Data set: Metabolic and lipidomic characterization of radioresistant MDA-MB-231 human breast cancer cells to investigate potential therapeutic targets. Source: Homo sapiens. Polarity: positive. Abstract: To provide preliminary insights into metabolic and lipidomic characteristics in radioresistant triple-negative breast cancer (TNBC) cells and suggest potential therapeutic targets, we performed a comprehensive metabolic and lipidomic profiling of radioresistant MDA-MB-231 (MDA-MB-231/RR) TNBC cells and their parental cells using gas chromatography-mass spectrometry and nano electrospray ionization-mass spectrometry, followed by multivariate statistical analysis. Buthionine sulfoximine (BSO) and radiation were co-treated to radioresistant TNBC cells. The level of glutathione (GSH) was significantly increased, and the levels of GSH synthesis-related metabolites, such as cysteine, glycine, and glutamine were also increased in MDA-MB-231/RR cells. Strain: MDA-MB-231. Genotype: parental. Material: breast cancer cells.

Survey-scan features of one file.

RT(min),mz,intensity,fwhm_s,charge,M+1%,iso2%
0.49,563.7,2.3e4,1,-,-,-
0.49,944.2,2.2e4,4,-,-,-
0.49,842.7,2.0e4,4,-,-,-
0.49,616.9,1.9e4,8,-,-,-
0.49,1070.5,1.9e4,3,-,-,-
0.49,772.5,2.4e4,4,-,-,-
0.49,831.9,2.1e4,8,-,-,-
0.49,768.7,2.0e4,1,-,-,-
0.49,1168.3,2.0e4,2,1,110,-
0.49,1033.2,1.9e4,5,-,-,-
0.49,625.9,1.9e4,5,-,-,-
0.49,685.0,1.8e4,4,-,-,-
0.49,768.6,2.9e4,7,1,72,-
0.49,593.3,2.6e4,4,-,-,-
0.49,748.8,2.0e4,1,-,-,-
0.49,678.4,1.8e4,3,-,-,-
0.49,600.7,1.7e4,1,-,-,-
0.49,818.1,3.5e4,2,-,-,-
0.49,985.3,3.1e4,11,1,74,-
0.49,772.6,2.2e4,6,-,-,-
0.49,561.2,2.1e4,3,-,-,-
0.49,894.5,2.0e4,2,-,-,-
0.49,576.8,2.0e4,1,-,-,-
0.49,806.4,1.9e4,9,-,-,-
0.49,753.5,1.8e4,2,-,-,-
0.49,897.4,1.8e4,3,-,-,-
0.49,617.0,1.7e4,4,-,-,-
0.50,564.3,3.2e4,6,-,-,-
0.50,782.3,2.8e4,3,-,-,-
0.50,810.4,2.6e4,6,1,53,-
0.50,820.6,2.6e4,1,-,-,-
0.50,609.1,2.5e4,5,-,-,-
0.50,832.9,2.1e4,2,-,-,-
0.50,774.2,1.9e4,13,-,-,-
0.50,897.0,1.9e4,3,-,-,-
0.50,730.5,1.8e4,6,-,-,-
0.50,562.5,1.8e4,1,-,-,-
0.50,744.5,1.8e4,5,-,-,-
0.50,627.4,2.3e4,1,-,-,-
0.50,832.0,2.1e4,2,-,-,-
0.50,1167.9,2.1e4,4,-,-,-
0.50,895.1,2.3e4,5,-,-,-
0.50,508.3,2.1e4,2,-,-,-
0.50,1072.3,1.8e4,1,-,-,-
0.50,595.3,3.1e4,4,-,-,-
0.50,706.5,2.9e4,4,-,-,-
0.50,1036.4,2.8e4,4,-,-,-
0.50,834.7,2.6e4,3,-,-,-
0.50,613.3,2.1e4,2,-,-,-
0.50,807.5,1.8e4,3,-,-,-
0.50,1055.5,1.8e4,1,-,-,-
0.50,1087.1,1.7e4,7,-,-,-
0.50,718.5,3.0e4,9,-,-,-
0.50,580.0,2.1e4,3,-,-,-
0.50,806.0,2.0e4,5,-,-,-
0.50,893.8,1.9e4,2,-,-,-
0.50,905.9,1.8e4,4,-,-,-
0.51,795.6,2.4e4,6,-,-,-
0.51,532.3,2.3e4,1,1,54,-
0.51,593.9,2.3e4,6,-,-,-
0.51,1040.7,2.2e4,7,-,-,-
0.51,684.0,1.7e4,5,-,-,-
0.51,1014.3,2.8e4,4,1,73,-
0.51,1033.9,1.9e4,8,-,-,-
0.51,776.1,1.8e4,7,-,-,-
0.51,1056.5,1.7e4,3,-,-,-
0.51,808.4,2.8e4,3,-,-,-
0.51,842.1,2.1e4,2,1,78,-
0.51,811.5,2.0e4,5,-,-,-
0.51,1058.7,1.9e4,4,-,-,-
0.51,537.2,1.9e4,5,-,-,-
0.51,1042.7,1.9e4,4,-,-,-
0.51,759.0,3.8e4,3,-,-,-
0.51,1168.1,2.5e4,3,-,-,-
0.51,577.9,2.1e4,3,-,-,-
0.51,775.7,2.0e4,5,-,-,-
0.51,586.2,1.9e4,3,-,-,-
0.51,816.9,3.0e4,4,-,-,-
0.51,576.6,2.8e4,3,-,-,-
0.51,783.3,2.3e4,3,-,-,-
0.51,824.9,2.2e4,11,-,-,-
0.51,565.1,2.0e4,7,-,-,-
0.51,732.0,1.9e4,1,-,-,-
0.51,1071.7,1.9e4,7,1,81,-
0.51,1058.2,1.9e4,2,-,-,-
0.51,628.1,1.8e4,1,-,-,-
0.51,1015.0,1.7e4,4,1,95,-
0.52,508.7,2.5e4,3,-,-,-
0.52,1056.0,2.3e4,3,-,-,-
0.52,1020.0,2.1e4,5,-,-,-
0.52,794.3,2.1e4,13,-,-,-
0.52,793.2,2.1e4,12,-,-,-
0.52,685.3,2.0e4,2,-,-,-
0.52,770.5,2.0e4,10,-,-,-
0.52,1069.3,1.8e4,3,-,-,-
0.52,504.6,1.7e4,2,-,-,-
0.52,610.4,2.7e4,4,-,-,-
0.52,748.5,2.7e4,8,-,-,-
0.52,1041.7,2.6e4,4,-,-,-
0.52,782.8,2.6e4,1,-,-,-
0.52,945.1,2.3e4,3,-,-,-
0.52,775.9,2.1e4,1,-,-,-
0.52,984.9,1.8e4,3,-,-,-
0.52,754.5,1.8e4,7,-,-,-
0.52,562.4,1.8e4,1,-,-,-
0.52,791.4,1.7e4,1,-,-,-
0.52,633.1,2.6e4,4,-,-,-
0.52,986.1,1.9e4,6,-,-,-
0.52,762.2,3.5e4,6,-,-,-
0.52,720.9,3.0e4,2,-,-,-
0.52,896.3,3.0e4,10,-,-,-
0.52,1169.2,2.8e4,1,-,-,-
0.52,812.2,2.3e4,4,1,76,-
0.52,821.2,2.3e4,8,-,-,-
0.52,577.6,2.2e4,7,-,-,-
0.52,1038.4,2.1e4,4,-,-,-
0.52,756.6,1.8e4,6,-,-,-
0.53,985.5,2.5e4,4,-,-,-
0.53,798.7,2.0e4,1,-,-,-
0.53,616.9,1.8e4,3,-,-,-
0.53,835.1,2.6e4,3,1,68,-
0.53,623.2,1.7e4,1,-,-,-
0.53,735.5,1.7e4,2,-,-,-
0.53,896.0,2.8e4,2,-,-,-
0.53,796.7,2.6e4,5,-,-,-
0.53,798.6,2.2e4,8,-,-,-
0.53,1039.2,2.0e4,5,-,-,-
0.53,1070.1,1.9e4,4,-,-,-
0.53,1069.8,1.9e4,2,-,-,-
0.53,1033.5,1.9e4,13,-,-,-
0.53,600.5,1.8e4,9,-,-,-
0.53,632.6,1.8e4,1,-,-,-
0.53,827.2,1.7e4,3,-,-,-
0.53,832.6,2.5e4,7,-,-,-
0.53,677.3,2.0e4,1,-,-,-
0.53,822.6,1.9e4,3,-,-,-
0.53,686.0,1.8e4,6,-,-,-
0.53,593.6,1.8e4,2,-,-,-
0.53,522.5,1.7e4,9,-,-,-
0.53,598.4,1.7e4,6,-,-,-
0.54,816.5,3.1e4,3,-,-,-
0.54,718.5,3.0e4,5,-,-,-
0.54,564.1,3.0e4,7,-,-,-
0.54,733.2,2.8e4,1,-,-,-
0.54,706.6,2.7e4,3,-,-,-
0.54,610.0,2.4e4,6,-,-,-
0.54,776.9,2.3e4,6,-,-,-
0.54,612.3,2.1e4,9,-,-,-
0.54,612.3,2.1e4,4,-,-,-
0.54,608.1,2.1e4,12,-,-,-
0.54,746.2,1.8e4,2,-,-,-
0.54,600.5,1.7e4,10,-,-,-
0.54,592.8,2.4e4,12,-,-,-
0.54,1060.8,2.4e4,1,-,-,-
0.54,806.5,2.3e4,4,-,-,-
0.54,768.3,2.2e4,3,-,-,-
0.54,797.5,2.2e4,15,-,-,-
0.54,1168.4,2.1e4,9,-,-,-
0.54,598.8,2.0e4,5,-,-,-
0.54,822.0,1.7e4,2,-,-,-
0.54,773.7,1.7e4,3,-,-,-
0.54,1036.1,2.7e4,5,-,-,-
0.54,924.1,2.5e4,2,-,-,-
0.54,833.4,2.3e4,10,-,-,-
0.54,577.7,2.3e4,5,-,-,-
0.54,830.6,1.9e4,4,-,-,-
0.54,1063.3,1.8e4,2,-,-,-
0.54,1072.4,1.7e4,1,-,-,-
0.54,759.8,3.6e4,1,-,-,-
0.54,774.7,2.6e4,3,-,-,-
0.54,721.6,2.1e4,4,-,-,-
0.54,823.6,1.9e4,5,-,-,-
0.54,986.0,1.8e4,1,-,-,-
0.54,850.4,1.7e4,2,-,-,-
0.55,895.8,3.8e4,13,-,-,-
0.55,1037.1,3.0e4,2,-,-,-
0.55,794.7,2.6e4,6,-,-,-
0.55,735.5,2.4e4,3,-,-,-
0.55,734.8,2.4e4,2,-,-,-
0.55,575.9,2.1e4,1,-,-,-
0.55,1169.1,2.0e4,6,-,-,-
0.55,783.9,1.9e4,3,-,-,-
0.55,705.4,1.9e4,2,-,-,-
0.55,943.8,1.9e4,9,-,-,-
0.55,615.2,1.8e4,2,-,-,-
0.55,576.5,2.8e4,10,-,-,-
0.55,563.9,2.5e4,5,-,-,-
0.55,796.9,2.3e4,3,-,-,-
0.55,504.6,2.0e4,4,-,-,-
0.55,1033.4,1.9e4,8,-,-,-
0.55,776.2,1.9e4,5,-,-,-
0.55,1044.6,1.8e4,5,-,-,-
0.55,817.8,3.1e4,4,-,-,-
0.55,626.8,1.9e4,12,1,59,-
0.55,608.5,1.9e4,2,-,-,-
0.55,821.0,2.6e4,11,-,-,-
0.55,611.5,2.2e4,3,-,-,-
0.55,792.5,2.1e4,5,-,-,-
0.55,523.2,2.0e4,4,-,-,-
0.55,614.4,1.9e4,2,-,-,-
0.55,748.7,1.8e4,2,-,-,-
0.55,746.6,3.6e4,6,-,-,-
0.55,775.0,2.4e4,17,1,72,-
0.56,820.5,3.8e4,5,1,64,-
0.56,579.3,3.1e4,2,-,-,-
0.56,824.9,2.4e4,7,1,70,-
0.56,1008.7,2.2e4,6,-,-,-
0.56,735.7,2.1e4,1,-,-,-
0.56,704.8,1.7e4,1,1,71,-
0.56,593.4,1.9e4,3,-,-,-
0.56,522.7,1.7e4,3,-,-,-
0.56,769.5,1.7e4,5,-,-,-
0.56,733.7,3.3e4,2,-,-,-
0.56,585.1,2.4e4,6,-,-,-
0.56,815.0,2.3e4,7,-,-,-
0.56,797.1,2.3e4,2,-,-,-
0.56,762.9,2.0e4,1,-,-,-
0.56,671.1,1.9e4,7,-,-,-
0.56,707.6,1.9e4,4,-,-,-
0.56,684.0,1.9e4,2,-,-,-
0.56,600.7,1.8e4,3,-,-,-
0.56,1038.6,1.7e4,2,-,-,-
0.56,611.1,3.2e4,4,-,-,-
0.56,833.9,2.6e4,5,1,69,-
0.56,596.0,2.3e4,8,-,-,-
0.56,627.4,1.9e4,2,-,-,-
0.56,809.0,1.7e4,4,-,-,-
0.57,814.5,2.5e4,5,-,-,-
0.57,1039.8,2.4e4,1,-,-,-
0.57,1014.8,1.9e4,3,-,-,-
0.57,724.6,1.8e4,1,-,-,-
0.57,610.9,3.1e4,8,-,-,-
0.57,730.6,2.2e4,7,-,-,-
0.57,1169.4,2.1e4,2,-,-,-
0.57,1014.2,2.9e4,2,1,55,-
0.57,577.9,2.6e4,4,-,-,-
0.57,775.1,2.3e4,8,-,-,-
0.57,898.3,2.3e4,1,-,-,-
0.57,985.6,2.3e4,6,-,-,-
0.57,747.3,2.0e4,6,-,-,-
0.57,772.6,2.0e4,12,-,-,-
0.57,1070.6,1.9e4,5,-,-,-
0.57,1072.0,1.7e4,4,1,59,-
0.57,508.6,3.0e4,4,-,-,-
0.57,706.5,2.8e4,5,-,-,-
0.57,841.1,1.7e4,9,-,-,-
0.57,685.3,1.7e4,3,-,-,-
0.57,734.3,3.1e4,3,-,-,-
0.57,585.0,2.7e4,7,-,-,-
0.57,792.4,2.4e4,6,-,-,-
0.57,616.9,2.3e4,5,-,-,-
0.57,611.8,2.1e4,9,-,-,-
0.57,805.4,2.1e4,1,-,-,-
0.57,796.8,1.9e4,2,-,-,-
0.58,706.5,3.0e4,4,-,-,-
0.58,823.0,2.2e4,11,1,82,-
0.58,1038.9,2.1e4,7,-,-,-
0.58,768.7,2.1e4,2,-,-,-
0.58,684.1,2.1e4,5,-,-,-
0.58,750.4,1.9e4,2,-,-,-
0.58,1086.9,1.9e4,2,-,-,-
0.58,578.8,3.5e4,11,-,-,-
0.58,808.6,3.1e4,16,-,-,-
0.58,735.5,2.5e4,4,-,-,-
0.58,815.0,2.5e4,11,-,-,-
0.58,1034.9,2.1e4,5,-,-,-
0.58,799.5,1.9e4,4,-,-,-
0.58,944.1,2.1e4,6,-,-,-
0.58,1043.5,1.9e4,5,-,-,-
0.58,1169.6,1.9e4,0,-,-,-
0.58,986.4,3.0e4,2,-,-,-
0.58,720.1,2.9e4,3,-,-,-
0.58,1033.3,2.3e4,1,-,-,-
0.58,812.9,2.2e4,2,-,-,-
0.58,744.5,2.2e4,8,-,-,-
0.58,532.5,2.0e4,1,-,-,-
0.58,592.1,1.8e4,1,-,-,-
0.58,822.6,2.7e4,2,-,-,-
0.58,795.7,2.5e4,8,-,-,-
0.58,747.6,2.5e4,13,-,-,-
0.58,806.4,2.3e4,11,-,-,-
0.58,824.3,2.0e4,4,-,-,-
0.58,1043.0,2.0e4,6,-,-,-
0.58,1128.2,1.9e4,6,-,-,-
0.59,817.0,3.1e4,9,-,-,-
0.59,985.3,2.9e4,5,-,-,-
0.59,537.2,2.2e4,2,-,-,-
0.59,627.6,2.0e4,3,-,-,-
0.59,575.7,2.0e4,4,-,-,-
0.59,733.5,3.7e4,3,-,-,-
0.59,579.0,3.3e4,1,1,57,-
0.59,833.6,2.2e4,30,-,-,-
0.59,504.6,2.1e4,4,-,-,-
0.59,944.1,2.0e4,13,-,-,-
0.59,687.3,2.0e4,2,-,-,-
0.59,785.2,3.8e4,3,-,-,-
0.59,1009.3,3.6e4,2,-,-,-
0.59,1014.1,3.4e4,10,-,-,-
0.59,795.7,2.4e4,4,-,-,-
0.59,808.3,2.3e4,4,-,-,-
0.59,609.2,2.2e4,3,-,-,-
0.59,1055.5,2.0e4,6,-,-,-
0.59,685.2,2.0e4,11,-,-,-
0.59,613.2,1.9e4,4,-,-,-
0.59,762.3,2.7e4,1,-,-,-
0.59,1157.2,2.5e4,2,-,-,-
0.59,794.4,2.1e4,6,-,-,-
0.59,612.1,2.0e4,3,-,-,-
0.59,730.5,1.9e4,6,-,-,-
0.59,639.2,1.8e4,2,-,-,-
0.59,1014.3,3.3e4,9,-,-,-
0.59,594.4,2.7e4,3,-,-,-
0.59,592.8,2.5e4,5,-,-,-
0.59,798.7,2.4e4,11,-,-,-
0.59,813.7,1.9e4,4,-,-,-
0.59,1042.0,1.8e4,3,-,-,-
0.60,703.5,2.5e4,7,-,-,-
0.60,576.3,2.5e4,14,-,-,-
0.60,780.5,2.0e4,8,-,-,-
0.60,704.5,2.6e4,7,1,56,-
0.60,832.8,2.3e4,29,-,-,-
0.60,623.1,1.7e4,0,-,-,-
0.60,1034.0,2.4e4,4,-,-,-
0.60,1040.2,2.1e4,12,-,-,-
0.60,1072.2,2.0e4,4,-,-,-
0.60,671.4,1.8e4,7,-,-,-
0.60,562.6,2.9e4,3,-,-,-
0.60,608.9,2.8e4,14,-,-,-
0.60,834.3,2.7e4,3,-,-,-
0.60,531.8,2.3e4,4,-,-,-
0.60,626.9,2.2e4,17,-,-,-
0.60,640.9,1.9e4,2,-,-,-
0.60,535.1,1.8e4,5,-,-,-
0.60,746.5,3.8e4,9,-,-,-
0.60,508.6,3.0e4,4,1,44,-
0.60,796.5,2.9e4,7,-,-,-
0.60,805.4,2.8e4,5,-,-,-
0.60,1036.2,2.8e4,9,-,-,-
0.60,707.5,2.2e4,3,-,-,-
0.60,591.0,2.0e4,4,-,-,-
0.60,670.3,1.8e4,3,-,-,-
0.61,718.5,3.7e4,3,1,53,-
0.61,818.4,3.6e4,1,-,-,-
0.61,945.2,2.0e4,5,-,-,-
0.61,1032.7,1.9e4,4,-,-,-
0.61,480.6,1.7e4,7,-,-,-
0.61,895.7,3.6e4,4,-,-,-
0.61,817.1,3.6e4,14,-,-,-
0.61,790.2,2.6e4,11,-,-,-
0.61,825.4,2.5e4,3,-,-,-
0.61,799.8,2.4e4,2,-,-,-
0.61,1071.0,2.2e4,2,-,-,-
0.61,731.5,2.2e4,5,-,-,-
0.61,757.8,2.1e4,3,-,-,-
0.61,773.2,2.1e4,6,-,-,-
0.61,1129.8,1.7e4,3,-,-,-
0.61,623.1,1.7e4,2,-,-,-
0.61,811.5,3.5e4,2,-,-,-
0.61,594.3,3.1e4,7,-,-,-
0.61,735.5,2.1e4,3,-,-,-
0.61,523.0,2.0e4,5,-,-,-
0.61,1019.5,1.8e4,3,-,-,-
0.61,1059.5,1.8e4,3,1,104,-
0.62,576.6,3.3e4,3,-,-,-
0.62,704.6,2.6e4,3,-,-,-
0.62,810.1,2.0e4,1,-,-,-
0.62,833.0,1.9e4,1,-,-,-
0.62,750.4,1.9e4,5,-,-,-
0.62,600.5,1.8e4,1,-,-,-
0.62,609.2,2.2e4,3,-,-,-
0.62,592.3,1.9e4,5,-,-,-
0.62,773.7,1.9e4,4,-,-,-
0.62,1070.1,1.8e4,5,-,-,-
0.62,1063.2,1.8e4,3,-,-,-
0.62,607.9,1.8e4,2,-,-,-
0.62,812.6,2.3e4,6,1,64,-
0.62,1168.5,2.9e4,2,-,-,-
0.62,768.5,2.6e4,12,1,61,-
0.62,504.6,2.0e4,6,-,-,-
0.62,535.2,1.9e4,8,-,-,-
0.62,1040.0,1.9e4,13,1,84,-
0.62,601.1,1.7e4,1,-,-,-
0.62,1043.8,1.7e4,5,-,-,-
0.62,579.4,2.5e4,3,-,-,-
0.62,809.5,2.1e4,5,-,-,-
0.62,792.4,1.9e4,2,-,-,-
0.62,843.3,1.8e4,4,-,-,-
0.62,944.6,1.8e4,1,-,-,-
0.63,840.8,2.1e4,5,-,-,-
0.63,593.4,2.0e4,4,-,-,-
0.63,944.9,1.8e4,5,-,-,-
0.63,1039.0,1.7e4,11,-,-,-
0.63,598.4,1.7e4,4,-,-,-
0.63,1070.4,1.7e4,2,-,-,-
0.63,600.9,2.0e4,6,1,48,-
0.63,593.4,1.8e4,6,-,-,-
0.63,766.5,1.7e4,7,-,-,-
0.63,532.2,3.8e4,9,1,52,-
0.63,821.4,2.2e4,4,-,-,-
0.63,754.5,2.1e4,2,-,-,-
